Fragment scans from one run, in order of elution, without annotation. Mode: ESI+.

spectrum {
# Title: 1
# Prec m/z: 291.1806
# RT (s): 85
- 276.1262 (112)
- 267.9986 (112)
- 261.9954 (134)
- 250.9555 (155)
- 234.0275 (115)
- 233.8966 (160)
- 220.2675 (136)
- 205.0620 (158)
- 198.0867 (248)
- 198.0215 (200)
- 194.9945 (115)
- 188.0186 (150)
- 183.0632 (158)
- 175.0320 (123)
- 169.0155 (123)
- 157.0826 (999)
- 152.0827 (150)
- 91.9970 (147)
}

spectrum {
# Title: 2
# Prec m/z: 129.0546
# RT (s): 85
- 129.0517 (999)
- 118.0251 (733)
- 114.0442 (799)
- 114.0250 (893)
- 111.0489 (813)
- 110.0104 (693)
- 105.0383 (919)
- 101.0614 (813)
- 86.9652 (360)
- 85.0641 (679)
- 82.0155 (759)
}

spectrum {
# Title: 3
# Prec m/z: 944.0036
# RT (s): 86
- 930.8795 (529)
- 921.9991 (588)
- 847.0813 (558)
- 801.0103 (647)
- 795.9602 (647)
- 734.4997 (691)
- 674.4432 (808)
- 612.0391 (544)
- 553.5953 (999)
- 535.9076 (661)
- 498.8879 (558)
- 463.9600 (602)
- 456.9223 (617)
- 407.0295 (735)
- 385.7967 (735)
- 365.1097 (749)
- 199.1012 (852)
- 155.1119 (617)
}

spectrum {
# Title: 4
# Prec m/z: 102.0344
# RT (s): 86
- 97.0329 (487)
- 88.0227 (999)
- 84.9430 (246)
- 79.0159 (722)
}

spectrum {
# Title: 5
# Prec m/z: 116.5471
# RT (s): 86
- 114.0421 (881)
- 113.9698 (999)
- 113.0707 (235)
- 113.0390 (749)
- 109.9771 (602)
- 105.0373 (705)
- 99.9442 (646)
- 97.9881 (514)
- 85.0714 (382)
}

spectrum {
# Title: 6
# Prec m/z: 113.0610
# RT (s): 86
- 113.0621 (999)
- 110.0188 (642)
- 102.0341 (734)
- 96.0845 (550)
- 95.0494 (622)
- 92.0008 (550)
- 90.0205 (642)
- 81.0164 (744)
- 79.9968 (591)
}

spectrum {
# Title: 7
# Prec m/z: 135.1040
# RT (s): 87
- 135.1019 (999)
- 133.0431 (218)
- 125.9796 (96)
- 124.9742 (273)
- 124.0664 (71)
- 124.0370 (173)
- 118.0965 (148)
- 117.9560 (145)
- 117.0900 (183)
- 116.9724 (132)
- 116.0465 (167)
- 115.9609 (157)
- 114.0293 (196)
- 113.0602 (357)
- 105.9510 (199)
- 98.9914 (45)
- 89.0584 (379)
}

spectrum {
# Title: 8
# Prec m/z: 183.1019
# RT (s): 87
- 183.1001 (999)
- 177.9836 (110)
- 175.1269 (104)
- 161.9634 (106)
- 160.0761 (113)
- 159.9691 (121)
- 150.0515 (132)
- 144.0011 (115)
- 143.0043 (108)
- 141.9588 (357)
- 140.0684 (102)
- 125.9885 (166)
- 125.0943 (101)
- 115.9810 (113)
- 113.9655 (102)
- 100.9515 (104)
- 97.9671 (555)
- 97.0624 (110)
}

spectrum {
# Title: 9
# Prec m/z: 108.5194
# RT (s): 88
- 81.0702 (999)
}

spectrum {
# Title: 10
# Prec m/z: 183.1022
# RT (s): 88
- 183.1007 (999)
- 172.0980 (36)
- 172.0745 (33)
- 161.9710 (32)
- 161.0520 (32)
- 160.0571 (36)
- 159.9703 (98)
- 159.1256 (32)
- 158.9826 (41)
- 157.1460 (43)
- 156.1382 (37)
- 155.1080 (43)
- 144.0008 (51)
- 141.9585 (124)
- 141.9139 (32)
- 137.9658 (33)
- 97.9716 (72)
- 97.0309 (38)
}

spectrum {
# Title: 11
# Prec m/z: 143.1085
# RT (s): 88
- 143.1073 (999)
- 130.9076 (145)
- 128.9589 (231)
- 127.9822 (135)
- 126.0990 (202)
- 125.9862 (617)
- 125.0981 (585)
- 125.0586 (193)
- 124.9807 (77)
- 122.0369 (157)
- 117.9797 (340)
- 108.0942 (186)
- 107.0889 (125)
- 103.9752 (112)
- 97.9722 (177)
- 97.0976 (190)
- 84.9605 (459)
- 83.0496 (231)
}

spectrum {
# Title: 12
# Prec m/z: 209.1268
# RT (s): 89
- 209.1256 (999)
- 199.0477 (511)
- 191.1039 (496)
- 191.0681 (360)
- 187.0673 (315)
- 177.0520 (368)
- 171.0813 (458)
- 167.0111 (466)
- 162.1322 (308)
- 152.0781 (368)
- 149.0548 (518)
- 143.9673 (368)
- 138.0453 (548)
- 127.0091 (473)
- 125.9951 (421)
- 105.0331 (315)
- 97.9860 (503)
- 84.9631 (346)
}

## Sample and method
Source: Homo sapiens
Mass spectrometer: maXis
Time: 4 months after first collection (Time2)
Extract: ethanol-water (1:1)
Method: maXis Impact, ESI positive
Material: phone surface swab
Data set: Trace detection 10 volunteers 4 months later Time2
